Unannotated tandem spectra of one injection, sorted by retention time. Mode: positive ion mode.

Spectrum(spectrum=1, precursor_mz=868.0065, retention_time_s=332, mz=[378.289, 414.344, 415.355, 576.337, 720.512, 722.413, 723.379, 850.479, 866.485], intensity=[4, 22, 6, 5, 5, 100, 46, 11, 6])

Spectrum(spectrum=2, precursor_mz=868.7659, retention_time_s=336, mz=[378.334, 379.280, 394.296, 396.327, 412.319, 414.323, 415.381, 704.392, 705.500, 720.446, 721.410, 722.430, 723.400, 724.465, 850.505, 851.445, 852.420, 866.423], intensity=[19, 8, 6, 14, 11, 17, 5, 6, 4, 8, 7, 84, 35, 10, 100, 45, 13, 41])

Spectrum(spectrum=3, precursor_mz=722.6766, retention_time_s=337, mz=[378.310, 379.264, 380.332, 386.134, 394.281, 396.318, 398.333, 414.294, 415.321, 465.089, 576.342, 577.299, 578.342, 703.159, 704.371, 705.360, 706.337, 720.399], intensity=[53, 13, 7, 6, 7, 25, 11, 30, 6, 14, 62, 19, 10, 9, 100, 39, 12, 12])

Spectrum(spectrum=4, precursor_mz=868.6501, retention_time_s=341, mz=[378.385, 380.327, 396.294, 398.375, 412.283, 414.303, 416.352, 704.389, 706.471, 720.337, 721.416, 722.404, 723.398, 724.379, 850.473, 851.508, 852.375, 866.432], intensity=[5, 11, 5, 9, 5, 9, 5, 8, 7, 8, 7, 61, 30, 30, 100, 40, 5, 41])

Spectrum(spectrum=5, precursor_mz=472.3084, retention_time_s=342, mz=[238.060, 285.081, 302.102, 304.074, 305.086, 329.067, 347.016, 353.050, 424.173, 425.169, 426.017, 428.192, 429.102, 436.147, 453.111, 454.146, 455.154, 456.165], intensity=[6, 7, 5, 47, 12, 14, 6, 9, 14, 6, 5, 6, 7, 6, 16, 100, 30, 11])

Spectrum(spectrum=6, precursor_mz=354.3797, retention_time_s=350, mz=[148.952, 176.942, 211.074, 211.944, 217.002, 218.070, 281.088, 308.968, 309.153, 310.113, 311.145, 326.020, 335.118, 336.194, 337.109, 350.913], intensity=[6, 17, 6, 3, 31, 4, 3, 6, 4, 100, 23, 3, 6, 3, 6, 3])

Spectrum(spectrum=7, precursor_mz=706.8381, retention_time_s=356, mz=[380.233, 398.336, 399.220, 560.337, 561.377], intensity=[7, 37, 5, 100, 39])

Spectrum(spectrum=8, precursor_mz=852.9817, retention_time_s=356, mz=[380.329, 398.368, 399.326, 706.401, 707.347, 708.373], intensity=[4, 16, 3, 100, 39, 11])

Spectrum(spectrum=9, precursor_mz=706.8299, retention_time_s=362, mz=[380.339, 398.324, 399.332, 560.358, 561.318, 562.353, 704.353], intensity=[8, 36, 15, 100, 42, 9, 4])

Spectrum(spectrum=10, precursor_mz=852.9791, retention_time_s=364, mz=[398.307, 399.335, 706.435, 707.401, 708.452, 850.614], intensity=[19, 5, 100, 41, 10, 4])

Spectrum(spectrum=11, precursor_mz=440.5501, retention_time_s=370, mz=[253.122, 299.027, 300.123, 330.130, 353.167, 354.071, 355.054, 378.134, 379.168, 395.030, 396.127, 397.177, 404.108, 405.122, 421.173, 422.117, 423.161, 424.103], intensity=[10, 10, 12, 7, 8, 53, 8, 100, 27, 9, 38, 23, 16, 9, 19, 77, 29, 14])

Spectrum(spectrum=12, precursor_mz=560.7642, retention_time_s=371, mz=[285.002, 286.128, 380.365, 381.232, 398.316, 399.337, 416.303, 460.090, 506.429, 526.173, 529.034, 539.164, 540.816, 541.263, 542.139, 542.922, 543.233, 544.191], intensity=[77, 8, 13, 9, 100, 20, 6, 6, 6, 10, 9, 6, 9, 17, 27, 7, 20, 31])

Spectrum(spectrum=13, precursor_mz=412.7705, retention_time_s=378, mz=[169.134, 173.085, 233.069, 351.100, 352.050, 353.109, 354.183, 364.109, 365.030, 378.150, 380.149, 382.119, 384.193, 394.157, 395.279, 396.056, 396.239, 397.181], intensity=[20, 31, 25, 21, 53, 24, 24, 67, 23, 20, 40, 100, 35, 81, 35, 92, 55, 58])

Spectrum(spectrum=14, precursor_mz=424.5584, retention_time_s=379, mz=[234.043, 255.096, 274.068, 323.098, 362.160, 363.113, 376.142, 378.060, 379.102, 380.122, 381.102, 382.109, 388.102, 394.081, 396.160, 406.137, 407.102, 408.167], intensity=[14, 8, 27, 11, 10, 12, 24, 8, 19, 35, 21, 9, 10, 8, 9, 99, 100, 21])

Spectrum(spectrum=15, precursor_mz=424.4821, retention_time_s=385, mz=[274.034, 294.091, 322.150, 323.140, 351.130, 362.149, 363.141, 376.146, 377.119, 378.102, 379.134, 380.139, 381.112, 394.151, 396.152, 406.141, 407.102, 408.144], intensity=[24, 7, 7, 20, 13, 6, 10, 16, 9, 12, 9, 100, 45, 8, 8, 63, 58, 16])

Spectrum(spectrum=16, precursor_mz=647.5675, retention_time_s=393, mz=[462.383, 500.286, 557.299, 558.262, 559.262, 575.300, 585.284, 586.300, 601.296, 602.367, 603.270, 604.263, 605.298, 611.273, 619.332, 629.302, 630.275, 631.335], intensity=[4, 4, 29, 6, 4, 12, 26, 6, 12, 7, 96, 27, 6, 8, 17, 100, 32, 5])

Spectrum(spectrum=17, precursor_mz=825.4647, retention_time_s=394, mz=[380.195, 394.062, 422.127, 424.141, 425.137, 426.131, 455.163, 777.096, 805.028, 806.210, 807.000, 808.027], intensity=[4, 3, 14, 100, 18, 4, 3, 4, 9, 9, 5, 4])

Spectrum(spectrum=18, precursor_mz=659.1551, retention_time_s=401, mz=[308.933, 340.956, 341.980], intensity=[24, 100, 12])

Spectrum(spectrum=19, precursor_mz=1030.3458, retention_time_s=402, mz=[712.967, 965.866, 966.919, 996.061, 997.959, 998.889, 1015.880], intensity=[11, 11, 8, 7, 100, 60, 4])

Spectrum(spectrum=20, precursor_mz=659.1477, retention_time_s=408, mz=[308.950, 340.972, 341.961], intensity=[26, 100, 13])

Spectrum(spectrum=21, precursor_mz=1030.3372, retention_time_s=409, mz=[454.198, 626.054, 680.865, 711.045, 712.022, 712.902, 713.908, 965.888, 966.897, 991.864, 994.133, 996.017, 996.861, 997.930, 998.939, 999.860], intensity=[3, 4, 4, 6, 7, 12, 4, 11, 6, 3, 4, 9, 4, 100, 52, 3])

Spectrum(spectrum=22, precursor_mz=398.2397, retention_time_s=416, mz=[145.058, 151.084, 159.059, 171.103, 181.068, 201.061, 279.959, 298.803, 318.135, 334.023, 335.201, 338.163, 364.083, 365.057, 366.135, 368.205, 380.210, 396.234], intensity=[36, 32, 34, 41, 30, 33, 39, 33, 38, 41, 32, 40, 100, 47, 49, 39, 71, 60])

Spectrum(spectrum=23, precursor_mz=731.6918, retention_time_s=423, mz=[313.069, 412.158, 454.139, 491.305, 493.282, 509.223, 569.354, 625.271, 647.264, 669.313, 670.292, 671.326, 672.312, 673.385, 700.190, 712.146, 713.151, 714.135], intensity=[3, 5, 4, 4, 4, 8, 5, 19, 12, 18, 8, 100, 39, 7, 3, 13, 10, 6])

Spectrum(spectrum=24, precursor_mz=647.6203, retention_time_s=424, mz=[472.221, 500.274, 501.320, 557.306, 558.378, 575.328, 585.202, 586.248, 601.315, 603.284, 604.260, 605.308, 611.263, 619.282, 628.030, 629.254, 630.258, 631.236], intensity=[5, 7, 7, 22, 6, 5, 16, 4, 12, 100, 30, 8, 10, 8, 5, 74, 23, 6])

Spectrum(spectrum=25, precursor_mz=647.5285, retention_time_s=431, mz=[317.101, 557.304, 558.323, 585.254, 596.083, 600.052, 601.268, 603.284, 604.245, 610.229, 611.117, 612.202, 619.330, 628.098, 629.266, 629.964, 630.202, 631.280], intensity=[15, 32, 10, 22, 8, 8, 19, 100, 36, 11, 19, 12, 17, 55, 98, 23, 43, 16])

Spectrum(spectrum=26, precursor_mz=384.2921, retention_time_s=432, mz=[241.094, 242.063, 260.094, 261.143, 320.123, 321.153, 322.141, 323.130, 330.223, 331.203, 338.090, 339.122, 341.155, 348.117, 349.144, 354.118, 366.120, 367.106], intensity=[7, 5, 6, 4, 10, 5, 4, 4, 4, 3, 16, 10, 5, 21, 18, 4, 100, 38])

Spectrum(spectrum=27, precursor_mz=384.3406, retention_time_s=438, mz=[241.108, 242.075, 260.049, 261.049, 320.153, 321.145, 322.101, 323.133, 330.142, 338.192, 339.143, 340.124, 341.184, 348.150, 349.169, 354.134, 366.117, 367.140], intensity=[7, 5, 18, 3, 13, 3, 4, 5, 7, 10, 5, 4, 3, 24, 11, 3, 100, 19])

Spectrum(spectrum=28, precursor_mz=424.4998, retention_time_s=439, mz=[255.148, 274.089, 275.085, 323.070, 324.999, 362.200, 376.068, 378.206, 379.135, 380.154, 381.172, 382.148, 396.156, 397.229, 405.141, 406.114, 407.189, 408.129], intensity=[34, 44, 19, 28, 14, 14, 20, 14, 16, 100, 49, 17, 17, 14, 16, 90, 87, 30])

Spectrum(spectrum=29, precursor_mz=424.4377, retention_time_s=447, mz=[253.082, 274.030, 283.002, 321.144, 323.084, 335.194, 339.112, 340.966, 363.127, 377.015, 380.138, 381.154, 382.027, 389.189, 395.152, 405.236, 406.121, 407.278], intensity=[14, 72, 24, 20, 22, 46, 25, 16, 31, 14, 42, 40, 40, 21, 13, 63, 100, 92])

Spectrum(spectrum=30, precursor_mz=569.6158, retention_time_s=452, mz=[353.168, 509.271, 510.293, 511.232], intensity=[17, 100, 33, 6])

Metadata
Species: Fungi
Acquired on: amaZon X
Preparation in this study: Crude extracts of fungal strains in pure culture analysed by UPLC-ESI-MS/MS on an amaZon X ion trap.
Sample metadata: method: UPLC-ESI-MS/MS, amaZon X; material: crude extract of pure fungal culture; setting: root endosphere isolate
Study: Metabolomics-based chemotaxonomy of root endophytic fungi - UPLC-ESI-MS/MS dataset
